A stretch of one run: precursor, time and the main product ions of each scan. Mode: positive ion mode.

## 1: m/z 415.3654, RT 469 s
| m/z | rel. int. |
|---|---|
| 309.2794 | 999 |
| 151.0758 | 560 |
| 310.2828 | 177 |
| 191.1063 | 161 |
| 177.0959 | 70 |
| 273.2314 | 65 |
| 205.1197 | 58 |
| 137.1396 | 47 |
| 152.0789 | 44 |
| 185.1324 | 37 |

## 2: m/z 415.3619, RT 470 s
| m/z | rel. int. |
|---|---|
| 151.0742 | 999 |
| 309.2804 | 271 |
| 191.1070 | 261 |
| 152.0772 | 130 |
| 205.1247 | 105 |
| 123.0800 | 61 |
| 310.2822 | 57 |
| 177.0891 | 46 |
| 192.1085 | 44 |
| 111.1143 | 41 |

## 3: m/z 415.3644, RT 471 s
| m/z | rel. int. |
|---|---|
| 151.0755 | 999 |
| 191.1053 | 202 |
| 309.2776 | 100 |
| 177.0898 | 91 |
| 205.1235 | 65 |
| 413.3156 | 54 |
| 95.0861 | 49 |
| 119.0877 | 48 |
| 165.0942 | 44 |
| 192.1090 | 43 |

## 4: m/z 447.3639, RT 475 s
| m/z | rel. int. |
|---|---|
| 297.2807 | 999 |
| 165.0902 | 295 |
| 177.1103 | 233 |
| 298.2867 | 230 |
| 445.2660 | 225 |
| 227.2019 | 194 |
| 427.3629 | 177 |
| 127.1499 | 174 |
| 113.0922 | 107 |
| 183.1732 | 101 |

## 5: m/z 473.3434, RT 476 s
| m/z | rel. int. |
|---|---|
| 311.2940 | 999 |
| 133.0869 | 325 |
| 312.2963 | 198 |
| 89.0604 | 193 |
| 171.1373 | 191 |
| 177.1139 | 183 |
| 199.1692 | 120 |
| 227.1999 | 114 |
| 471.3205 | 73 |
| 173.1561 | 71 |

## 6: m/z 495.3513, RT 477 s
| m/z | rel. int. |
|---|---|
| 311.2949 | 999 |
| 133.0857 | 454 |
| 312.2963 | 286 |
| 89.0618 | 176 |
| 177.1124 | 166 |
| 298.2887 | 93 |
| 199.1700 | 89 |
| 85.1040 | 67 |
| 155.1026 | 58 |
| 121.1012 | 55 |

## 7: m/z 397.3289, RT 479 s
| m/z | rel. int. |
|---|---|
| 397.3299 | 999 |
| 395.3159 | 113 |
| 142.1669 | 56 |
| 268.3071 | 54 |
| 395.3625 | 54 |
| 335.2910 | 52 |
| 147.1178 | 49 |
| 317.2828 | 49 |
| 87.0444 | 47 |
| 163.0777 | 47 |

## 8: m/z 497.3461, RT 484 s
| m/z | rel. int. |
|---|---|
| 497.3413 | 999 |
| 311.2910 | 104 |
| 155.0107 | 69 |
| 309.2843 | 59 |
| 98.9837 | 52 |
| 125.1342 | 45 |
| 231.0852 | 40 |
| 83.0843 | 35 |
| 491.2877 | 35 |
| 317.3099 | 33 |

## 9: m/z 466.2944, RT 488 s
| m/z | rel. int. |
|---|---|
| 466.2922 | 999 |
| 126.0205 | 361 |
| 464.2757 | 317 |
| 342.2800 | 282 |
| 341.2792 | 277 |
| 121.1001 | 267 |
| 177.1300 | 267 |
| 149.1286 | 242 |
| 347.3306 | 242 |
| 206.0100 | 218 |

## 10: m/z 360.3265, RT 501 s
| m/z | rel. int. |
|---|---|
| 360.3267 | 999 |
| 120.0919 | 110 |
| 341.3090 | 110 |
| 358.3179 | 108 |
| 119.0891 | 87 |
| 128.0606 | 84 |
| 93.0705 | 82 |
| 166.1281 | 82 |
| 342.2865 | 82 |
| 83.0844 | 76 |

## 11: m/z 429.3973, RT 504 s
| m/z | rel. int. |
|---|---|
| 109.1013 | 999 |
| 127.1104 | 222 |
| 393.3722 | 159 |
| 427.3033 | 133 |
| 427.3605 | 124 |
| 110.1076 | 117 |
| 297.2837 | 83 |
| 413.3799 | 76 |
| 427.2740 | 71 |
| 411.3791 | 69 |

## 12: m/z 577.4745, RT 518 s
| m/z | rel. int. |
|---|---|
| 339.3250 | 999 |
| 559.4696 | 284 |
| 340.3290 | 157 |
| 334.2404 | 145 |
| 352.2512 | 125 |
| 577.4747 | 125 |
| 560.4859 | 69 |
| 175.1338 | 66 |
| 561.4639 | 59 |
| 477.4009 | 50 |

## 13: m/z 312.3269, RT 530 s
| m/z | rel. int. |
|---|---|
| 312.3233 | 999 |
| 310.3125 | 80 |
| 265.2511 | 71 |
| 123.1132 | 57 |
| 83.0871 | 54 |
| 281.8228 | 54 |
| 272.1805 | 52 |
| 100.0753 | 50 |
| 97.0988 | 49 |
| 213.1315 | 46 |

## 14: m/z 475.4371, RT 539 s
| m/z | rel. int. |
|---|---|
| 98.9842 | 999 |
| 435.3665 | 194 |
| 267.1715 | 189 |
| 116.9938 | 76 |
| 473.3055 | 71 |
| 165.0924 | 38 |
| 473.3689 | 37 |
| 151.0803 | 36 |
| 79.0529 | 35 |
| 403.3663 | 31 |

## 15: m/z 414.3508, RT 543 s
| m/z | rel. int. |
|---|---|
| 151.0767 | 999 |
| 414.3458 | 970 |
| 412.3660 | 391 |
| 191.1094 | 214 |
| 150.0695 | 188 |
| 83.0843 | 148 |
| 412.3340 | 139 |
| 313.2538 | 136 |
| 152.0777 | 119 |
| 177.0869 | 116 |

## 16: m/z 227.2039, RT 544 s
| m/z | rel. int. |
|---|---|
| 227.2014 | 999 |
| 95.0867 | 133 |
| 79.0532 | 98 |
| 149.0974 | 62 |
| 184.2103 | 58 |
| 208.1689 | 52 |
| 186.8021 | 48 |
| 167.1402 | 42 |
| 175.1499 | 38 |

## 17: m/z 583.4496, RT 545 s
| m/z | rel. int. |
|---|---|
| 583.4529 | 999 |
| 267.1811 | 89 |
| 283.2853 | 88 |
| 282.2771 | 74 |
| 563.5043 | 72 |
| 581.4736 | 69 |
| 401.4127 | 58 |
| 227.2015 | 53 |
| 161.1328 | 47 |
| 291.2136 | 47 |

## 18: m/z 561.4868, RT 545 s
| m/z | rel. int. |
|---|---|
| 310.3129 | 999 |
| 282.2810 | 865 |
| 561.4916 | 767 |
| 227.1987 | 380 |
| 559.3790 | 228 |
| 281.2956 | 152 |
| 559.4736 | 123 |
| 124.0857 | 116 |
| 327.3324 | 73 |
| 299.3066 | 69 |

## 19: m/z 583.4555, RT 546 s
| m/z | rel. int. |
|---|---|
| 583.4560 | 999 |
| 580.3860 | 67 |
| 175.1401 | 46 |
| 580.8902 | 39 |
| 581.4654 | 39 |
| 145.0999 | 36 |
| 282.2914 | 36 |
| 149.1280 | 34 |
| 270.1927 | 34 |
| 283.2220 | 33 |

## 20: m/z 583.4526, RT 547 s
| m/z | rel. int. |
|---|---|
| 583.4537 | 999 |
| 119.0865 | 78 |
| 157.1038 | 78 |
| 581.3988 | 78 |
| 580.5340 | 77 |
| 117.0890 | 67 |
| 580.3931 | 63 |
| 581.5601 | 57 |
| 199.1709 | 46 |
| 581.5226 | 46 |

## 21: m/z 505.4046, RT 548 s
| m/z | rel. int. |
|---|---|
| 219.1754 | 999 |
| 503.2842 | 273 |
| 220.1777 | 206 |
| 505.4078 | 122 |
| 203.1426 | 113 |
| 256.2608 | 88 |
| 177.1629 | 72 |
| 477.4097 | 57 |
| 215.1466 | 50 |
| 221.1836 | 50 |

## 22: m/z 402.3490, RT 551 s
| m/z | rel. int. |
|---|---|
| 402.3496 | 999 |
| 177.0914 | 320 |
| 137.0608 | 314 |
| 138.0662 | 154 |
| 136.0523 | 117 |
| 400.3708 | 66 |
| 163.0771 | 45 |
| 150.0673 | 41 |
| 125.1308 | 38 |
| 178.0905 | 38 |

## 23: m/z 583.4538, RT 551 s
| m/z | rel. int. |
|---|---|
| 581.4397 | 999 |
| 583.4539 | 546 |

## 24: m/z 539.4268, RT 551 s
| m/z | rel. int. |
|---|---|
| 539.4277 | 999 |
| 524.5035 | 232 |
| 282.2782 | 160 |
| 270.2787 | 130 |
| 87.0429 | 82 |
| 537.5434 | 68 |
| 506.4838 | 57 |
| 522.4916 | 43 |
| 83.0869 | 38 |
| 311.2929 | 34 |

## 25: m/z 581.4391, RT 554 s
| m/z | rel. int. |
|---|---|
| 581.4393 | 999 |
| 578.5049 | 7 |

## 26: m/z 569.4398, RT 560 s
| m/z | rel. int. |
|---|---|
| 566.5714 | 999 |
| 282.2807 | 564 |
| 310.3156 | 498 |
| 569.4433 | 443 |
| 311.3157 | 393 |
| 283.2829 | 360 |
| 109.0999 | 324 |
| 107.0847 | 277 |
| 567.5806 | 263 |
| 567.4250 | 244 |

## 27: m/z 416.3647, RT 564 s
| m/z | rel. int. |
|---|---|
| 416.3643 | 999 |
| 151.0751 | 582 |
| 191.1060 | 118 |
| 152.0793 | 70 |
| 150.0703 | 59 |
| 192.1084 | 33 |
| 123.0810 | 30 |
| 205.1220 | 27 |
| 122.0741 | 25 |
| 177.0904 | 24 |

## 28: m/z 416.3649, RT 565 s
| m/z | rel. int. |
|---|---|
| 416.3649 | 999 |
| 151.0751 | 563 |
| 191.1058 | 99 |
| 150.0671 | 91 |
| 177.0907 | 61 |
| 152.0793 | 56 |
| 205.1215 | 37 |
| 192.1109 | 24 |
| 123.0815 | 17 |

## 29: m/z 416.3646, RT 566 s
| m/z | rel. int. |
|---|---|
| 416.3649 | 999 |
| 151.0750 | 622 |
| 191.1073 | 154 |
| 150.0675 | 83 |
| 152.0792 | 78 |
| 177.0898 | 41 |
| 123.0794 | 33 |
| 205.1217 | 30 |
| 164.0814 | 22 |
| 192.1101 | 22 |

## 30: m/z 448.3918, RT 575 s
| m/z | rel. int. |
|---|---|
| 165.0903 | 999 |
| 429.3716 | 526 |
| 163.0738 | 333 |
| 98.9861 | 152 |
| 177.1335 | 146 |
| 153.0921 | 137 |
| 149.1013 | 128 |
| 135.0815 | 121 |
| 175.1488 | 121 |
| 177.0927 | 121 |

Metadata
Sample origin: Homo sapiens
Mass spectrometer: maXis impact HD
Sample: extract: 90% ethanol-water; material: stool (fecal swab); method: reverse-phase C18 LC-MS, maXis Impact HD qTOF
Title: American Gut Phase 1 - Metabolomics
